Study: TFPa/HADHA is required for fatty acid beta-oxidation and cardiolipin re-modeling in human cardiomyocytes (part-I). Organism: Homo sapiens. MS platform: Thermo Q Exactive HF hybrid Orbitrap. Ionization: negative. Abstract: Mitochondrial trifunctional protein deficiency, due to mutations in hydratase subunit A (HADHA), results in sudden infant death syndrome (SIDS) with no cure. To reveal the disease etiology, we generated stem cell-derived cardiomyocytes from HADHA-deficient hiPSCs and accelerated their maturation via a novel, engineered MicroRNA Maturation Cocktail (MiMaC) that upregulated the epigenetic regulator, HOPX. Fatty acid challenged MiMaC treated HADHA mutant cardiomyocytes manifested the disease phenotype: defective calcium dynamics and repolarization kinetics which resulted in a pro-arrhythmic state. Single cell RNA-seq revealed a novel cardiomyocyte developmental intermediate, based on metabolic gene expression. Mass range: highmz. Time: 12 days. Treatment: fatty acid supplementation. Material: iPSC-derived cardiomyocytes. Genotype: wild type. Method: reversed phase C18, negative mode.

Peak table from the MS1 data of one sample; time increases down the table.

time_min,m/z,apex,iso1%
12.20,1440.1253,1.5e4,-
12.20,1279.9250,1.4e4,-
12.21,1255.2763,1.4e4,-
12.21,1251.9488,6.4e4,-
12.21,1573.7073,3.5e4,-
12.21,1454.1467,2.6e4,74
12.21,1729.3623,1.8e4,-
12.21,1424.1176,1.8e4,-
12.21,1834.4425,1.5e4,-
12.21,1490.0697,1.5e4,-
12.21,1357.9630,1.4e4,-
12.21,1326.3277,1.4e4,-
12.21,1372.9757,1.3e4,-
12.21,1691.7717,1.3e4,-
12.22,1519.1672,8.8e4,-
12.22,1224.9474,7.3e4,-
12.22,1601.7396,7.3e4,-
12.22,1285.9150,6.9e4,-
12.22,1587.7238,6.5e4,60
12.22,1215.9657,4.6e4,-
12.22,1223.2813,4.5e4,-
12.22,1302.0590,3.8e4,-
12.22,1461.1643,3.7e4,-
12.22,1284.0812,3.6e4,-
12.22,1287.9131,3.5e4,-
12.22,1280.0018,3.1e4,-
12.22,1252.9686,3.0e4,-
12.22,1531.2313,2.6e4,-
12.22,1449.1234,2.5e4,-
12.22,1227.9453,2.4e4,-
12.22,1310.3354,2.1e4,-
12.22,1295.3407,2.0e4,-
12.22,1257.2340,1.9e4,83
12.22,1275.9631,1.8e4,-
12.22,1506.1743,1.8e4,-
12.22,1268.2877,1.7e4,-
12.22,1419.1475,1.6e4,-
12.22,1226.2330,1.6e4,-
12.22,1287.0871,1.5e4,-
12.22,1310.0749,1.5e4,-
12.22,1487.0919,1.5e4,-
12.22,1266.3049,1.4e4,-
12.22,1363.0929,1.4e4,-
12.23,1394.2501,7.2e4,-
12.23,1308.9632,3.3e4,-
12.23,1310.9205,2.5e4,-
12.23,1294.3372,2.3e4,-
12.23,1603.7443,1.7e4,-
12.23,1595.2623,1.4e4,-
12.24,1391.0615,5.1e4,-
12.24,1277.9227,1.6e4,-
12.24,1395.2532,7.7e4,54
12.24,1284.9165,6.8e4,-
12.24,1600.7360,5.2e4,-
12.24,1222.2777,4.8e4,-
12.24,1466.0593,2.9e4,-
12.24,1278.9949,2.4e4,-
12.24,1310.9396,2.1e4,-
12.24,1211.2831,2.0e4,-
12.24,1557.1321,1.9e4,-
12.24,1352.9948,1.8e4,-
12.24,1253.9659,1.5e4,-
12.24,1309.3580,1.5e4,-
12.24,1601.1764,1.5e4,-
12.24,1484.0989,1.5e4,-
12.24,1359.0656,1.5e4,-
12.24,1575.1516,1.5e4,-
12.24,1322.3668,1.4e4,93
12.24,1303.0599,3.4e4,56
12.24,1322.0529,2.8e4,-
12.24,1496.1427,2.3e4,-
12.24,1505.1977,1.6e4,-
12.25,1586.7202,5.1e4,-
12.25,1224.2952,4.2e4,71
12.25,1644.3604,2.4e4,-
12.25,1438.2733,2.0e4,128
12.25,1210.2790,2.7e4,-
12.25,1504.1425,1.9e4,-
12.25,1425.2632,1.4e4,-
12.26,1381.0053,3.3e4,-
12.26,1482.1500,1.8e4,-
12.26,1214.2038,1.6e4,100
12.26,1339.3682,1.6e4,-
12.26,1353.3842,1.4e4,-
12.26,1924.0991,1.3e4,-
12.26,1597.1426,1.3e4,-
12.27,1336.3855,2.3e4,-
12.27,1450.1235,1.8e4,-
12.27,1229.2200,1.7e4,114
12.27,1387.0659,1.4e4,-
12.27,1446.4061,1.3e4,-
12.27,1477.1191,5.2e4,-
12.27,1411.1115,4.5e4,-
12.27,1523.1819,4.1e4,-
12.27,1615.2775,2.6e4,-
12.27,1301.3117,1.6e4,-
12.27,1799.4915,1.5e4,-
12.27,1491.0718,1.5e4,-
12.27,1669.3953,5.6e4,54
12.27,1264.3238,4.5e4,105
